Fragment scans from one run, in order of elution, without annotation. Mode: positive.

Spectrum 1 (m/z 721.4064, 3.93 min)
[89.0596, 15], [133.0873, 30], [177.1133, 15], [178.1140, 5], [244.1331, 6], [261.1281, 15], [305.1609, 11], [327.1780, 6]
[349.1780, 14], [393.2059, 15], [415.2285, 7], [437.2366, 12], [481.2513, 6], [525.2880, 7], [526.2909, 8], [546.1515, 10]
[547.2665, 7], [564.1572, 10], [565.1724, 7], [653.6936, 5], [655.3544, 12], [677.3652, 5], [695.3729, 6], [710.3968, 8]
[710.8964, 6], [718.2736, 6], [718.3813, 75], [718.8857, 100], [719.2499, 9], [719.3820, 41], [719.8802, 5]

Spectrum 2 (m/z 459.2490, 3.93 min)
[209.1233, 18], [271.9715, 15], [325.9557, 14], [337.2487, 17], [349.1880, 28], [377.0209, 22], [393.0089, 29], [393.2068, 47]
[393.2879, 15], [395.0329, 20], [420.9503, 24], [437.2318, 19], [438.9652, 19], [456.9762, 94], [457.2325, 35], [459.2424, 100]

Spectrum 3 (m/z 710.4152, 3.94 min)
[87.0436, 9], [89.0599, 39], [133.0852, 83], [134.0887, 14], [159.0813, 8], [177.1141, 31], [199.0961, 11], [221.1384, 8]
[243.1284, 9], [261.1354, 17], [287.1487, 20], [305.1576, 12], [331.1729, 9], [349.1838, 32], [393.2059, 15], [415.2209, 8]
[415.2561, 7], [437.2355, 36], [463.2424, 10], [481.2648, 23], [525.2927, 24], [569.3151, 9], [623.0289, 8], [677.3658, 95]
[677.8636, 84], [678.3682, 39], [678.8771, 11], [685.3448, 100], [685.8488, 60], [686.3408, 23], [686.8545, 14], [688.3676, 10]
[700.3671, 9], [707.3699, 21], [707.8715, 13], [708.3810, 8]

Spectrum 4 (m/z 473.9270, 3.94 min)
[110.0721, 6], [239.1454, 6], [241.1474, 5], [299.1403, 100], [300.1426, 13], [301.1365, 6], [345.1776, 5], [346.8971, 5]
[393.2148, 15], [471.9075, 21], [472.2409, 19], [472.3223, 5]

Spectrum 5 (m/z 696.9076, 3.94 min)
[87.0423, 7], [89.0596, 61], [113.0230, 7], [131.0707, 9], [133.0853, 100], [134.0872, 9], [135.0979, 6], [175.0957, 9]
[177.1123, 43], [195.1208, 8], [199.0963, 9], [204.0891, 8], [221.1396, 15], [239.1461, 20], [241.1074, 7], [243.1221, 11]
[265.1686, 7], [283.1797, 18], [327.1994, 18], [331.1741, 14], [349.1873, 13], [371.2215, 13], [373.1877, 8], [376.2079, 7]
[393.2126, 9], [415.2556, 8], [419.2227, 14], [437.2432, 19], [463.2587, 11], [481.2686, 11], [507.2786, 14], [646.2860, 10]
[678.3627, 7], [688.3958, 9], [688.8850, 13], [689.3840, 9]

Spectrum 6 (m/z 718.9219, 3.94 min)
[89.0593, 34], [131.0693, 39], [133.0852, 100], [134.0875, 29], [177.1128, 99], [180.0897, 16], [221.1420, 36], [239.1575, 27]
[261.1297, 40], [262.1390, 16], [283.1726, 18], [287.1464, 23], [305.1549, 25], [331.1749, 25], [332.1829, 18], [349.1855, 36]
[371.2317, 36], [376.2073, 18], [393.2137, 60], [437.2370, 34], [437.7261, 18], [464.1721, 16], [481.2690, 33], [564.1642, 20]
[569.3163, 25], [580.1618, 20], [598.9510, 17], [605.0543, 17], [653.3323, 23], [658.2570, 16], [685.3699, 17], [697.3618, 26]
[710.4000, 64], [710.8842, 32], [711.4023, 19], [715.3130, 18]

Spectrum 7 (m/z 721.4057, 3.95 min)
[89.0607, 37], [95.0480, 6], [131.0723, 9], [133.0861, 89], [177.1126, 31], [221.1397, 10], [243.1183, 6], [244.0854, 6]
[245.1283, 8], [261.1324, 14], [283.1808, 11], [287.1492, 8], [305.1595, 19], [327.1966, 9], [331.1759, 12], [349.1859, 9]
[371.2310, 8], [376.2073, 5], [393.2125, 20], [419.2240, 5], [437.2405, 17], [438.2447, 7], [463.2585, 13], [481.2581, 16]
[482.2649, 6], [525.3060, 6], [564.1656, 7], [622.0403, 5], [688.8911, 6], [710.4078, 9], [710.9001, 9], [718.3835, 100]
[718.8870, 83], [719.3245, 5], [719.3876, 38], [719.8978, 27]

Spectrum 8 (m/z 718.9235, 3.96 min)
[87.0433, 8], [89.0599, 53], [90.0651, 8], [113.0592, 9], [133.0850, 100], [151.0986, 11], [161.1198, 9], [177.1111, 62]
[195.1214, 17], [199.1033, 7], [239.1508, 16], [241.1402, 10], [265.1608, 22], [283.1781, 14], [284.1757, 7], [287.1468, 12]
[327.1991, 14], [349.1856, 10], [371.2260, 7], [375.2129, 11], [393.2076, 16], [394.2148, 7], [419.2220, 12], [420.2264, 9]
[437.2421, 18], [481.2560, 9], [482.2631, 8], [503.3063, 10], [525.2838, 11], [569.3146, 11], [622.0229, 13], [701.4007, 7]
[710.4016, 10], [711.4059, 9], [715.2585, 7], [717.1992, 11]

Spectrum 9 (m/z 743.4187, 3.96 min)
[89.0596, 37], [131.0699, 9], [133.0847, 39], [177.1122, 17], [219.1153, 14], [301.1548, 14], [305.1614, 13], [309.1959, 8]
[349.1819, 20], [393.2137, 24], [437.2358, 21], [481.2632, 35], [569.3242, 10], [570.3218, 10], [643.9984, 8], [658.6412, 8]
[677.3749, 14], [696.3461, 9], [696.8768, 10], [698.3275, 11], [699.3804, 10], [715.8467, 10], [732.3829, 9], [740.3401, 16]
[740.3950, 100], [740.8965, 84], [741.3997, 54], [741.8964, 11]

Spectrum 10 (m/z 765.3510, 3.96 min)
[428.1063, 5], [519.1945, 100], [520.2031, 37], [521.1985, 15], [588.1221, 5], [621.9923, 5], [622.0355, 6], [623.2451, 5]
[640.2590, 8], [641.2561, 15], [642.2651, 13], [643.2656, 11], [699.3816, 12], [699.8711, 13], [718.3471, 8], [718.8554, 9]
[719.3414, 7], [747.3494, 5], [751.8898, 5], [763.3267, 12], [763.4036, 11]

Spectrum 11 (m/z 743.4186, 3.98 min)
[89.0597, 30], [133.0641, 7], [133.0859, 59], [134.0946, 9], [175.0980, 9], [177.1138, 28], [261.1265, 11], [301.1480, 13]
[302.1583, 11], [303.1707, 39], [327.2045, 9], [349.1821, 29], [371.1676, 6], [393.2130, 15], [415.2502, 9], [437.2310, 15]
[457.2406, 7], [463.2454, 11], [525.2919, 10], [551.3036, 10], [570.3090, 9], [571.3350, 15], [611.2783, 9], [617.2619, 6]
[622.0358, 14], [640.3510, 7], [644.0143, 16], [732.4086, 15], [733.4202, 8], [740.3900, 100], [740.9003, 100], [741.3925, 52]
[741.9088, 21]

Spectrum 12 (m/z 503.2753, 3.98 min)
[97.0320, 11], [133.0870, 14], [148.0052, 25], [166.0895, 10], [181.9816, 11], [217.1061, 13], [278.0710, 11], [327.1771, 9]
[393.2052, 19], [420.9551, 19], [438.9650, 13], [456.9830, 17], [457.9805, 13], [463.2606, 12], [474.4361, 10], [481.2574, 27]
[484.2639, 15], [490.2538, 11], [501.2586, 100], [501.5950, 43]

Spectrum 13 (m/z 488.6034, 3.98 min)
[89.0594, 34], [133.0854, 32], [144.0792, 11], [185.1699, 10], [195.1146, 14], [297.1220, 17], [305.1525, 13], [349.1858, 20]
[433.8983, 10], [435.2108, 12], [437.2339, 21], [454.2605, 11], [481.2631, 21], [482.2669, 20], [486.5421, 10], [486.5862, 100]
[486.9172, 93]

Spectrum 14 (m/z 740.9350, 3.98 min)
[89.0589, 32], [131.0705, 15], [133.0853, 89], [177.1112, 41], [180.0999, 32], [221.1377, 12], [226.9510, 14], [263.1419, 9]
[264.1649, 10], [283.1695, 15], [295.1468, 9], [301.1539, 38], [302.1613, 11], [303.1716, 100], [304.1760, 34], [305.1583, 13]
[317.1083, 9], [327.2004, 11], [349.1827, 11], [375.1985, 14], [419.2152, 8], [438.2376, 9], [440.1803, 40], [441.1869, 13]
[459.2818, 11], [481.2665, 16], [525.2900, 10], [569.3109, 20], [607.2778, 15], [608.2888, 14], [613.3417, 9], [622.0197, 8]
[644.0049, 10], [722.8813, 10], [732.9179, 9], [738.2972, 12]

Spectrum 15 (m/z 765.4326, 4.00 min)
[89.0592, 45], [118.9726, 15], [131.0691, 14], [133.0856, 22], [149.0611, 13], [175.0936, 18], [177.1113, 53], [185.1267, 14]
[305.1560, 24], [309.1874, 19], [314.1776, 13], [349.1832, 14], [393.2130, 21], [429.2312, 15], [437.2446, 19], [454.2415, 13]
[481.2624, 27], [519.2001, 13], [525.2904, 18], [569.3148, 11], [587.2804, 11], [589.3029, 21], [644.0065, 42], [748.3425, 12]
[754.4281, 37], [762.4086, 100], [762.9198, 96], [763.3226, 46], [763.4240, 55], [763.9233, 38]

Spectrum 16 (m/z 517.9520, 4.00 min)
[133.0849, 19], [177.1126, 14], [280.0251, 13], [305.1608, 16], [349.1829, 21], [366.1684, 12], [393.2026, 24], [437.2490, 18]
[438.9650, 14], [453.1347, 15], [453.2845, 13], [474.2491, 13], [497.1519, 27], [514.7724, 18], [515.9344, 100], [516.2728, 59]

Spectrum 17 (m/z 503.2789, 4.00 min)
[89.0596, 77], [133.0869, 38], [134.0902, 25], [144.0773, 31], [195.1175, 25], [261.1277, 19], [305.1490, 26], [341.0047, 26]
[349.1780, 24], [393.2133, 43], [394.2214, 22], [400.0856, 23], [410.1948, 21], [420.9501, 41], [437.2392, 30], [438.9667, 53]
[440.9524, 19], [456.9748, 68], [481.2477, 20], [482.2645, 31], [486.5927, 31], [494.6927, 18], [501.2635, 100], [501.5861, 100]

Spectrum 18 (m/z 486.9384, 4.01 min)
[84.0797, 26], [89.0620, 32], [113.0595, 24], [133.0843, 24], [140.0620, 28], [143.1190, 40], [177.1106, 33], [180.0999, 22]
[220.9368, 25], [277.0990, 22], [305.1523, 27], [437.2337, 100], [471.1606, 22], [485.1155, 25], [485.1826, 22]

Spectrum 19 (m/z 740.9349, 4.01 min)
[87.0432, 4], [89.0597, 11], [133.0857, 41], [137.0603, 3], [177.1105, 16], [180.1007, 16], [195.1234, 4], [199.0947, 4]
[217.1080, 4], [221.1374, 4], [287.1490, 4], [301.1557, 100], [302.1585, 16], [303.1696, 49], [304.1717, 4], [305.1112, 3]
[305.1624, 5], [317.1139, 14], [327.2059, 4], [331.1669, 5], [349.1839, 4], [415.2620, 4], [437.2476, 3], [440.1794, 7]
[442.1952, 28], [443.1998, 6], [463.2541, 5], [481.2625, 5], [569.2975, 5], [605.2615, 3], [606.2642, 3], [607.2631, 5]
[644.0110, 7], [732.3949, 3], [732.8990, 3], [737.2836, 5]

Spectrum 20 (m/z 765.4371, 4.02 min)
[89.0606, 20], [129.1024, 14], [131.0679, 22], [133.0858, 91], [177.1136, 100], [178.1145, 22], [185.1287, 33], [221.1406, 46]
[228.1675, 14], [283.1874, 14], [327.1983, 49], [331.1750, 21], [371.2296, 34], [375.2157, 29], [393.2114, 41], [415.2571, 25]
[441.2556, 14], [459.2594, 15], [464.1752, 15], [559.1196, 15], [569.3041, 16], [574.1102, 14], [613.3368, 17], [644.0141, 80]
[657.3791, 21], [681.1909, 14], [705.9004, 16], [739.9816, 16], [754.4255, 33], [754.9355, 29], [755.4265, 18], [762.4132, 66]
[762.9085, 82], [763.3243, 31], [763.3952, 24]

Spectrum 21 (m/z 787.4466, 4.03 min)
[89.0604, 7], [133.0850, 7], [177.1095, 5], [349.1881, 7], [467.5683, 4], [613.3424, 4], [784.4183, 14], [784.9220, 12]
[785.4207, 17], [785.9444, 4], [787.4351, 100]

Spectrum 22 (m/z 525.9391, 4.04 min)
[89.0605, 6], [133.0861, 6], [155.0671, 3], [177.1112, 4], [261.1294, 5], [273.1270, 5], [305.1527, 2], [349.1823, 5]
[366.1432, 3], [393.2035, 4], [398.1344, 6], [450.2185, 2], [479.2603, 3], [481.2649, 3], [494.2542, 2], [503.2652, 10]
[503.5958, 15], [503.9301, 4], [508.5867, 10], [508.9226, 7], [509.2617, 7], [523.1538, 100], [523.4102, 2], [524.1574, 43]

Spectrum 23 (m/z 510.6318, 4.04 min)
[87.0430, 4], [89.0583, 7], [124.0828, 4], [133.0858, 11], [136.0786, 3], [155.0760, 4], [177.1082, 4], [184.0862, 9]
[185.0916, 5], [200.0691, 7], [234.0442, 12], [236.0427, 4], [249.0564, 100], [250.0614, 28], [251.0563, 3], [260.1165, 11]
[261.1264, 9], [266.0352, 33], [267.0366, 5], [277.0912, 5], [292.1103, 6], [324.0785, 4], [325.0876, 4], [326.0940, 6]
[333.2204, 7], [337.1197, 8], [340.0747, 5], [350.1222, 3], [437.2369, 7], [441.1835, 4], [445.7555, 5], [456.9792, 4]
[476.2528, 4], [481.2612, 5], [482.2687, 5], [488.5911, 7]

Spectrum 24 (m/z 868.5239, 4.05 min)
[114.0895, 30], [129.0544, 35], [866.4860, 100]

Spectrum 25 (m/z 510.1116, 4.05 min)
[67.0414, 3], [89.0605, 4], [94.0525, 46], [95.0585, 3], [133.0853, 3], [154.0687, 3], [166.0609, 2], [167.0716, 7]
[168.0800, 4], [169.0766, 5], [182.0837, 3], [183.0836, 3], [184.0864, 28], [185.0924, 15], [234.0461, 26], [235.0483, 4]
[249.0572, 100], [250.0582, 15], [251.0547, 6], [259.1134, 3], [260.1192, 29], [261.1240, 16], [266.0349, 44], [267.0399, 9]
[268.0342, 2], [276.1145, 4], [291.0998, 3], [292.1091, 8], [326.0921, 4], [327.0969, 3], [340.0749, 2], [437.2315, 2]

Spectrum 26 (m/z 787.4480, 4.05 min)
[83.0271, 21], [87.0445, 23], [89.0589, 65], [133.0846, 100], [177.1117, 33], [178.1151, 23], [265.1597, 27], [327.2014, 32]
[371.2269, 33], [437.2435, 27], [481.2635, 40], [547.3773, 20], [683.7806, 22], [702.9652, 24], [710.2439, 20], [776.4308, 41]
[784.4208, 57], [784.9388, 75], [785.4409, 61], [785.9454, 43]

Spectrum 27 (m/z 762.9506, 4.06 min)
[89.0600, 43], [133.0866, 100], [140.0709, 23], [166.0912, 18], [177.1112, 38], [261.1306, 18], [287.1477, 15], [303.0663, 13]
[327.1993, 19], [376.2170, 12], [393.2181, 23], [415.2541, 22], [462.9267, 11], [463.2587, 12], [599.3209, 12], [622.0178, 15]
[623.0287, 12], [644.0081, 20], [703.6494, 12], [727.9276, 14], [754.4248, 33], [761.3393, 11]

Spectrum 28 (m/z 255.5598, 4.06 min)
[67.0417, 22], [76.0302, 7], [81.0682, 5], [84.9622, 5], [92.0496, 11], [94.0527, 100], [95.0597, 10], [110.0711, 8]
[135.0545, 5], [139.9932, 10], [143.0785, 5], [145.0433, 5], [167.0594, 8], [168.0655, 9], [169.0740, 15], [171.9800, 7]
[175.0136, 9], [184.0873, 25], [185.0941, 5], [202.0742, 9], [234.0453, 25], [249.0553, 30]

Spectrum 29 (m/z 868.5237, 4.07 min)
[253.1949, 100], [470.2913, 93], [622.0308, 84]

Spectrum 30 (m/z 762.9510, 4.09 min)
[89.0605, 36], [133.0866, 100], [175.0958, 24], [177.1131, 41], [221.1441, 29], [233.0986, 17], [263.1465, 23], [309.1880, 15]
[331.1776, 21], [333.1956, 18], [375.1935, 24], [415.2491, 30], [463.2617, 16], [463.6571, 14], [507.2862, 16], [644.0038, 18]
[645.0131, 21], [646.2574, 15], [755.4402, 15]

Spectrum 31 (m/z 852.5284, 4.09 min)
[850.4986, 100]

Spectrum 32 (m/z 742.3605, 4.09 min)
[133.0846, 5], [180.1020, 48], [181.1050, 7], [182.1117, 2], [301.1544, 100], [302.1585, 38], [303.0532, 3], [303.1687, 7]
[317.1144, 31], [395.0421, 4], [442.1995, 8], [443.2036, 4], [452.1797, 2], [569.3044, 3], [605.2477, 5], [622.0182, 2]
[629.0538, 2]

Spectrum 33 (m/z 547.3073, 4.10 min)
[89.0596, 55], [221.1366, 21], [302.1491, 19], [305.1529, 23], [319.2347, 19], [337.2506, 20], [348.8381, 28], [349.1793, 41]
[412.2867, 59], [437.2427, 23], [438.2371, 20], [450.2559, 22], [452.2693, 32], [453.2853, 19], [481.2505, 36], [500.9348, 19]
[525.2896, 55], [545.2845, 100], [545.6219, 54]

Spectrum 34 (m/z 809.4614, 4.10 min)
[87.0452, 38], [89.0583, 40], [133.0863, 76], [155.0785, 34], [177.1126, 82], [265.1636, 41], [288.1566, 31], [327.2016, 28]
[331.1744, 30], [353.2120, 49], [393.2145, 29], [622.0204, 49], [731.2109, 37], [806.4166, 51], [806.9717, 95], [807.4619, 100]
[807.9537, 27]

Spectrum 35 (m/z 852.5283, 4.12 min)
[395.0098, 26], [425.0805, 100], [550.1691, 26], [711.7257, 24], [850.5209, 26]

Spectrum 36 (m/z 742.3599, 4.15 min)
[124.0766, 7], [180.1022, 99], [181.1047, 11], [297.1206, 4], [301.1487, 7], [302.1626, 4], [303.1232, 3], [303.1709, 100]
[304.1759, 13], [317.1151, 23], [318.1140, 5], [440.1753, 14], [441.1859, 5], [483.2061, 4], [587.2773, 4], [649.2430, 5]
[655.2574, 4], [683.1884, 4]

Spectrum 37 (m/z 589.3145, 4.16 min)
[343.1658, 100], [344.1689, 25], [345.1718, 3], [464.2182, 7], [465.2250, 7], [466.2319, 4], [467.2401, 4]

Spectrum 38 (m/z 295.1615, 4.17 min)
[94.0636, 28], [95.0720, 14], [108.0433, 21], [122.0582, 31], [123.0689, 93], [124.0771, 100], [125.0830, 51], [133.0192, 14]
[136.0758, 29], [164.0739, 41], [178.9018, 14], [181.1066, 18], [198.8991, 25], [211.1198, 28], [225.1379, 19], [226.1473, 30]
[232.9319, 25], [269.1324, 24], [271.1458, 26], [282.1398, 28], [284.1519, 14], [285.1617, 61], [286.1609, 14]

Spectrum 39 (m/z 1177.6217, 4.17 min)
[587.2896, 15], [588.3232, 4], [589.3040, 100], [590.3084, 45], [591.3209, 17], [1006.6306, 3]

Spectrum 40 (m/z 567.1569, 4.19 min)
[89.0590, 4], [130.0658, 5], [317.1111, 7], [335.1308, 4], [363.1236, 4], [368.1296, 5], [391.1242, 9], [392.1250, 8]
[421.3024, 4], [434.0943, 4], [437.2333, 4], [486.1131, 4], [525.2940, 5], [549.0554, 5], [549.1359, 100], [550.1356, 41]
[551.1394, 15], [564.3558, 5]

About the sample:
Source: Homo sapiens
Instrument: maXis
Preparation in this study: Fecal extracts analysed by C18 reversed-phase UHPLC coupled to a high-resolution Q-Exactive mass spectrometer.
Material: feces
Clinical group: ulcerative colitis
Dataset: IBD Severity Part 2 Human Samples
Tags: Human, IBD, Fecal, Serum
